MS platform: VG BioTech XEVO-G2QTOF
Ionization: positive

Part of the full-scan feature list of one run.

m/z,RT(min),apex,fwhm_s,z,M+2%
286.144,2.09,2.6e2,2,-,-
102.014,2.09,1.4e2,2,-,-
159.965,2.09,1.2e2,2,-,-
199.988,2.09,1.6e2,3,-,-
166.067,2.09,1.3e2,3,-,-
120.080,2.10,3.4e2,2,-,-
335.940,2.10,2.2e2,2,-,-
156.967,2.10,1.5e2,3,-,-
242.984,2.10,1.5e2,3,-,-
139.004,2.10,3.4e2,2,-,-
355.106,2.10,1.8e2,2,-,-
201.955,2.10,1.4e2,5,-,-
210.079,2.10,2.3e2,2,-,-
539.123,2.10,1.9e2,4,-,-
98.982,2.10,1.4e2,4,-,-
186.955,2.11,3.8e2,8,-,-
606.231,2.11,3.2e2,4,-,-
121.029,2.11,1.4e2,6,-,-
139.000,2.12,2.9e2,3,-,-
157.009,2.12,2.9e2,2,-,-
467.049,2.12,2.1e2,1,-,-
281.108,2.12,1.6e2,6,-,-
209.042,2.13,2.6e2,2,-,-
426.020,2.13,1.5e2,7,-,-
184.987,2.13,1.3e2,5,-,-
310.190,2.13,1.3e2,2,-,-
506.134,2.13,2.2e2,3,-,-
341.135,2.14,4.2e2,5,-,-
88.112,2.14,2.4e2,3,-,-
345.139,2.14,1.8e2,4,-,-
426.030,2.17,2.7e2,6,-,-
111.044,2.17,1.8e2,5,-,-
129.053,2.17,1.7e2,5,-,-
182.082,2.17,1.6e2,3,-,-
113.061,2.17,1.5e2,8,-,-
313.093,2.17,1.5e2,3,-,-
460.214,2.17,1.3e2,3,-,-
179.031,2.17,1.3e2,5,-,-
416.157,2.17,1.2e2,4,-,-
409.054,2.17,2.4e2,4,-,-
275.998,2.17,1.5e2,5,-,-
143.036,2.17,1.4e2,4,-,-
371.099,2.18,3.5e2,5,-,-
139.038,2.18,3.4e2,4,-,-
353.087,2.18,2.5e2,6,-,-
412.077,2.18,1.5e2,2,-,-
467.048,2.19,3.6e2,3,-,-
171.991,2.19,2.4e2,9,-,-
150.072,2.19,1.6e2,3,-,-
147.029,2.19,2.7e2,2,-,-
157.048,2.19,2.2e2,5,-,-
259.128,2.19,1.6e2,6,-,-
169.976,2.20,3.5e2,13,-,-
199.990,2.20,1.2e2,5,-,-
250.134,2.22,4.1e2,3,-,-
265.118,2.22,2.7e2,4,-,-
125.065,2.22,2.7e2,3,-,-
232.100,2.23,3.0e2,3,-,-
139.003,2.24,3.1e2,12,-,-
113.963,2.24,2.7e2,8,-,-
178.050,2.24,1.4e2,4,-,-
394.048,2.24,1.3e2,3,-,-
242.980,2.25,1.2e2,13,-,-
232.093,2.26,2.2e2,7,-,-
373.112,2.26,2.0e2,6,-,-
606.249,2.26,1.2e2,9,-,-
538.193,2.27,4.2e2,5,-,-
192.066,2.27,3.7e2,5,-,-
135.067,2.28,3.8e2,4,-,-
103.053,2.28,3.0e2,5,-,-
121.064,2.28,2.4e2,4,-,-
138.090,2.28,1.9e2,4,-,-
107.048,2.28,1.6e2,4,-,-
158.070,2.32,3.8e2,6,-,-
186.958,2.32,2.7e2,5,-,-
130.008,2.32,1.6e2,10,-,-
199.986,2.32,1.3e2,6,-,-
197.079,2.32,3.1e2,4,-,-
308.088,2.32,2.9e2,12,-,-
169.979,2.33,4.0e2,2,-,-
168.065,2.33,3.0e2,2,-,-
287.126,2.33,1.7e2,4,-,-
96.961,2.34,1.9e2,3,-,-
171.145,2.35,2.1e2,2,-,-
184.981,2.35,1.8e2,3,-,-
112.017,2.35,1.6e2,8,-,-
147.030,2.35,1.5e2,5,-,-
188.036,2.36,1.6e2,2,-,-
605.217,2.36,2.4e2,3,-,-
484.208,2.36,1.8e2,3,-,-
221.085,2.36,1.6e2,2,-,-
359.089,2.37,3.0e2,2,-,-
147.027,2.37,2.2e2,3,-,-
169.977,2.38,3.0e2,10,-,-
154.991,2.38,2.6e2,14,-,-
147.933,2.38,1.3e2,8,-,-
382.184,2.38,1.2e2,3,-,-
182.983,2.38,3.1e2,21,-,-
139.001,2.38,2.6e2,7,-,-
151.035,2.38,1.3e2,7,-,-
184.985,2.38,1.3e2,11,-,-
121.082,2.38,1.2e2,2,-,-
171.994,2.39,3.1e2,5,-,-
331.074,2.39,1.3e2,5,-,-
385.110,2.39,3.4e2,6,-,-
153.053,2.39,1.9e2,8,-,-
193.068,2.39,1.8e2,2,-,-
484.198,2.39,1.2e2,6,-,-
373.112,2.40,3.9e2,5,-,-
175.059,2.40,2.1e2,6,-,-
153.057,2.40,1.8e2,6,-,-
184.098,2.41,4.4e2,5,-,-
589.249,2.41,2.4e2,6,-,-
130.006,2.41,1.5e2,5,-,-
363.023,2.41,1.3e2,4,-,-
139.037,2.42,3.0e2,5,-,-
193.071,2.42,2.7e2,9,-,-
235.113,2.45,2.6e2,5,-,-
115.090,2.45,1.3e2,8,-,-
232.094,2.45,1.2e2,6,-,-
327.108,2.45,1.2e2,4,-,-
606.229,2.46,3.5e2,4,-,-
139.040,2.46,2.0e2,9,-,-
112.019,2.47,1.6e2,4,-,-
112.074,2.47,1.5e2,5,-,-
149.934,2.47,1.4e2,6,-,-
155.031,2.47,1.3e2,4,-,-
337.095,2.47,1.2e2,6,-,-
111.044,2.47,1.2e2,6,-,-
411.068,2.47,1.2e2,7,-,-
171.991,2.48,3.1e2,1,-,-
606.247,2.48,2.9e2,2,-,-
157.050,2.48,2.1e2,6,-,-
175.062,2.49,1.9e2,6,-,-
89.507,2.49,1.2e2,9,-,-
242.982,2.49,1.2e2,4,-,-
141.959,2.49,3.7e2,13,-,-
158.082,2.50,2.5e2,9,-,-
335.155,2.51,1.7e2,2,-,-
199.987,2.51,1.5e2,7,-,-
96.961,2.51,1.8e2,2,-,-
179.029,2.51,1.6e2,4,-,-
219.052,2.51,1.4e2,5,-,-
156.966,2.52,1.7e2,4,-,-
147.044,2.53,3.6e2,4,-,-
170.082,2.53,1.5e2,3,-,-
179.036,2.54,2.1e2,6,-,-
139.005,2.55,1.9e2,2,-,-
387.207,2.55,1.5e2,3,-,-
792.290,2.56,1.4e2,4,-,-
139.040,2.57,3.5e2,4,-,-
339.047,2.57,1.6e2,3,-,-
342.214,2.59,3.8e2,3,-,-
139.036,2.59,2.0e2,5,-,-
111.985,2.59,1.7e2,5,-,-
113.059,2.60,1.2e2,4,-,-
146.118,2.61,3.1e2,1,-,-
199.991,2.61,2.0e2,1,-,-
89.507,2.61,1.4e2,4,-,-
147.932,2.61,1.3e2,8,-,-
984.363,2.61,3.1e2,3,-,-
308.093,2.62,2.8e2,4,-,-
153.093,2.62,1.8e2,3,-,-
141.956,2.62,3.8e2,2,-,-
202.947,2.62,2.7e2,4,-,-
154.992,2.62,2.2e2,2,-,-
177.060,2.62,2.0e2,2,-,-
186.957,2.62,4.1e2,6,-,-
207.063,2.62,2.7e2,3,-,-
646.266,2.62,2.2e2,2,-,-
484.212,2.63,2.0e2,3,-,-
186.953,2.63,2.0e2,8,-,-
199.986,2.63,1.8e2,2,-,-
985.359,2.63,1.6e2,1,-,-
519.139,2.63,1.6e2,6,-,-
193.079,2.63,1.3e2,2,-,-
158.005,2.63,3.7e2,4,-,-
171.993,2.63,2.7e2,11,-,-
484.192,2.63,2.2e2,6,-,-
589.244,2.63,2.0e2,2,-,-
239.150,2.63,1.7e2,3,-,-
1014.347,2.63,1.5e2,2,-,-
141.963,2.63,1.4e2,2,-,-
130.010,2.63,1.2e2,9,-,-
207.067,2.64,2.2e2,3,-,-
852.321,2.64,1.7e2,3,-,-
111.020,2.64,3.5e2,10,-,-
148.058,2.64,1.5e2,8,-,-
147.029,2.64,1.5e2,2,-,-
193.069,2.65,2.0e2,3,-,-
129.015,2.65,1.7e2,9,-,-
519.160,2.65,1.6e2,3,-,-
137.060,2.66,4.1e2,4,-,-
725.212,2.66,2.3e2,3,-,-
745.134,2.67,3.9e2,3,-,-
298.099,2.67,2.9e2,4,-,-
142.086,2.67,2.7e2,5,-,-
533.130,2.69,2.1e2,5,-,-
182.984,2.71,3.6e2,6,-,-
374.081,2.71,1.4e2,8,-,-
111.043,2.71,1.2e2,7,-,-
620.255,2.74,1.8e2,5,-,-
724.173,2.74,1.6e2,8,-,-
619.239,2.74,1.3e2,6,-,-
249.122,2.74,1.2e2,9,-,-
747.153,2.75,4.2e2,8,1,-
320.171,2.75,1.6e2,6,-,-
402.575,2.76,4.0e2,4,1,-
808.125,2.76,3.4e2,9,-,-
852.108,2.76,1.7e2,9,-,-
199.988,2.76,1.6e2,11,-,-
716.108,2.76,1.6e2,6,-,-
166.087,2.76,1.5e2,2,-,-
151.035,2.76,1.3e2,11,-,-
175.057,2.77,1.5e2,10,-,-
727.215,2.78,4.2e2,10,-,-
192.069,2.79,2.4e2,6,-,-
157.047,2.79,1.4e2,10,-,-
129.019,2.81,2.6e2,8,-,-
381.561,2.81,1.2e2,9,-,-
186.952,2.82,2.9e2,6,-,-
147.030,2.82,1.2e2,7,-,-
727.228,2.83,2.6e2,9,-,-
223.134,2.83,2.2e2,4,-,-
112.018,2.83,2.0e2,13,-,-
499.130,2.83,1.7e2,11,-,-
499.122,2.87,4.4e2,5,1,-
516.134,2.87,4.0e2,5,-,-
344.111,2.87,3.0e2,4,-,-
469.110,2.87,2.9e2,7,-,-
1415.354,2.87,2.8e2,5,1,-
724.206,2.87,2.8e2,7,1,-
748.146,2.87,2.2e2,14,-,-
762.100,2.87,2.2e2,12,-,-
749.148,2.87,1.9e2,8,-,-
488.116,2.87,1.3e2,8,-,-
659.143,2.87,1.3e2,12,-,-
313.073,2.87,1.2e2,8,-,-
735.655,2.89,3.3e2,8,-,-
469.117,2.89,2.6e2,10,-,-
736.660,2.89,2.6e2,7,2,-
1418.399,2.89,2.3e2,3,-,-
619.239,2.89,1.7e2,8,-,-
760.092,2.89,1.5e2,7,-,-
130.011,2.89,1.4e2,7,-,-
141.090,2.89,1.3e2,14,-,-
689.186,2.90,3.2e2,6,-,-
745.136,2.90,2.9e2,8,1,-
341.069,2.90,2.7e2,3,-,-
725.195,2.90,2.0e2,12,-,-
190.091,2.90,1.6e2,6,-,-
529.103,2.90,1.5e2,8,-,-
721.164,2.92,3.7e2,8,-,-
711.179,2.92,3.5e2,7,-,-
747.171,2.92,3.1e2,7,-,-
128.952,2.92,2.7e2,11,-,-
382.063,2.92,2.7e2,10,-,-
726.242,2.92,1.8e2,9,-,-
403.081,2.92,1.6e2,12,-,-
723.181,2.93,4.0e2,8,-,-
531.111,2.93,2.9e2,13,-,-
535.146,2.93,1.7e2,10,-,-
693.217,2.93,1.5e2,5,-,-
694.213,2.93,1.2e2,3,-,-
369.094,2.93,1.2e2,7,-,-
188.956,2.93,1.2e2,5,-,-
102.013,2.93,1.2e2,6,-,-
693.180,2.95,2.7e2,5,-,-
356.114,2.95,2.3e2,10,-,-
89.507,2.95,2.1e2,11,-,-
169.087,2.95,1.6e2,10,-,-
165.091,2.96,2.7e2,5,-,-
251.146,2.96,2.0e2,11,-,-
154.986,2.96,1.8e2,13,-,-
722.172,2.96,1.6e2,6,-,-
205.120,2.96,1.4e2,7,-,-
393.060,2.97,3.3e2,5,-,-
205.124,2.97,2.6e2,6,-,-
135.044,2.97,2.5e2,7,-,-
129.055,2.97,2.5e2,7,-,-
391.045,2.97,2.2e2,5,-,-
467.127,2.97,1.8e2,4,-,-
130.007,2.98,2.7e2,5,-,-
129.017,2.98,2.4e2,4,-,-
154.992,2.98,2.2e2,9,-,-
319.083,2.98,2.0e2,5,-,-
202.954,2.98,2.0e2,6,-,-
531.125,2.98,1.3e2,4,-,-
213.116,2.98,1.3e2,4,-,-
613.153,3.01,2.0e2,4,-,-
110.019,3.02,4.2e2,12,-,-
155.107,3.02,1.5e2,8,-,-
225.148,3.02,1.4e2,9,-,-
111.021,3.03,2.5e2,6,-,-
141.956,3.03,2.4e2,7,-,-
365.141,3.04,3.2e2,3,-,-
113.966,3.04,1.5e2,5,-,-
308.087,3.04,1.4e2,9,-,-
265.160,3.05,4.1e2,9,-,-
251.136,3.05,2.6e2,8,-,-
139.986,3.05,1.3e2,14,-,-
112.016,3.05,1.3e2,11,-,-
175.058,3.05,1.3e2,7,-,-
498.003,3.06,2.5e2,8,-,-
111.044,3.06,1.7e2,9,-,-
288.011,3.06,1.6e2,5,-,-
720.186,3.06,1.2e2,7,-,-
764.127,3.08,4.4e2,4,-,-
377.081,3.08,4.3e2,5,-,-
763.123,3.08,3.9e2,9,-,-
1115.180,3.08,3.3e2,6,-,-
499.121,3.08,2.2e2,3,-,-
1114.178,3.08,1.5e2,8,-,-
270.004,3.10,4.2e2,9,-,-
157.050,3.10,3.2e2,9,-,-
454.011,3.10,2.5e2,7,-,-
761.109,3.10,1.3e2,6,-,-
601.097,3.12,4.4e2,6,-,-
461.227,3.12,3.6e2,9,-,-
491.238,3.12,2.7e2,5,-,-
747.149,3.12,2.4e2,12,1,-
1117.224,3.12,2.4e2,7,-,-
1063.292,3.12,2.0e2,8,-,-
153.090,3.12,1.8e2,9,-,-
401.154,3.12,1.7e2,7,-,-
408.021,3.12,1.6e2,6,-,-
369.087,3.12,1.4e2,7,-,-
251.149,3.12,1.3e2,6,-,-
578.265,3.15,2.3e2,6,-,-
374.076,3.15,1.7e2,6,-,-
113.961,3.15,1.7e2,6,-,-
449.037,3.15,1.7e2,11,-,-
134.036,3.15,1.6e2,4,-,-
130.052,3.15,1.4e2,6,-,-
597.182,3.17,3.4e2,6,-,-
357.112,3.17,3.1e2,3,-,-
709.223,3.17,3.0e2,7,-,-
154.989,3.17,2.6e2,4,-,-
343.084,3.17,2.0e2,8,-,-
325.082,3.17,1.9e2,6,-,-
693.178,3.17,1.2e2,8,-,-
166.052,3.17,1.8e2,9,-,-
139.037,3.17,1.4e2,5,-,-
288.024,3.17,1.2e2,9,-,-
535.123,3.17,1.2e2,3,-,-
341.059,3.17,1.2e2,8,-,-
325.069,3.18,2.4e2,7,-,-
517.135,3.19,4.1e2,6,-,-
535.144,3.19,3.3e2,3,-,-
708.192,3.19,2.7e2,5,-,-
344.140,3.19,1.9e2,5,-,-
227.128,3.19,1.3e2,2,-,-
112.019,3.19,1.3e2,3,-,-
308.094,3.20,1.7e2,7,-,-
167.105,3.20,1.4e2,4,-,-
354.084,3.20,3.1e2,3,-,-
484.208,3.20,2.8e2,4,-,-
443.222,3.21,2.3e2,3,-,-
536.154,3.21,1.7e2,3,-,-
156.966,3.21,1.7e2,3,-,-
641.176,3.22,3.6e2,3,-,-
270.013,3.22,1.4e2,3,-,-
220.105,3.22,1.4e2,3,-,-
229.153,3.22,1.3e2,6,-,-
111.041,3.22,1.2e2,5,-,-
127.037,3.22,1.3e2,4,-,-
312.129,3.22,1.2e2,6,-,-
641.163,3.23,3.8e2,4,-,-
130.049,3.23,2.4e2,5,-,-
129.018,3.23,2.0e2,9,-,-
366.163,3.23,1.5e2,2,-,-
242.143,3.23,1.3e2,3,-,-
422.141,3.23,1.3e2,3,-,-
202.949,3.23,3.5e2,8,-,-
472.242,3.23,2.2e2,5,-,-
354.098,3.23,2.1e2,5,-,-
112.016,3.24,1.6e2,3,-,-
694.280,3.24,1.2e2,3,-,-
225.148,3.25,3.3e2,4,-,-
89.507,3.25,1.7e2,6,-,-
472.257,3.25,1.3e2,3,-,-
137.096,3.25,1.2e2,8,-,-
191.140,3.25,1.2e2,4,-,-
200.129,3.26,4.0e2,4,-,-
353.082,3.26,2.9e2,8,-,-
420.182,3.29,4.2e2,3,-,-
127.075,3.29,3.5e2,14,-,-
169.087,3.29,1.7e2,5,-,-
171.151,3.29,1.4e2,7,-,-
171.992,3.30,3.0e2,8,-,-
141.958,3.30,2.4e2,5,-,-
409.180,3.30,1.5e2,3,-,-
325.130,3.30,4.0e2,3,-,-
182.081,3.30,3.3e2,4,-,-
295.116,3.30,2.5e2,4,-,-
171.100,3.30,1.6e2,3,-,-
207.101,3.30,1.3e2,10,-,-
186.954,3.31,3.3e2,8,-,-
202.952,3.31,2.5e2,5,-,-
147.049,3.31,1.9e2,6,-,-
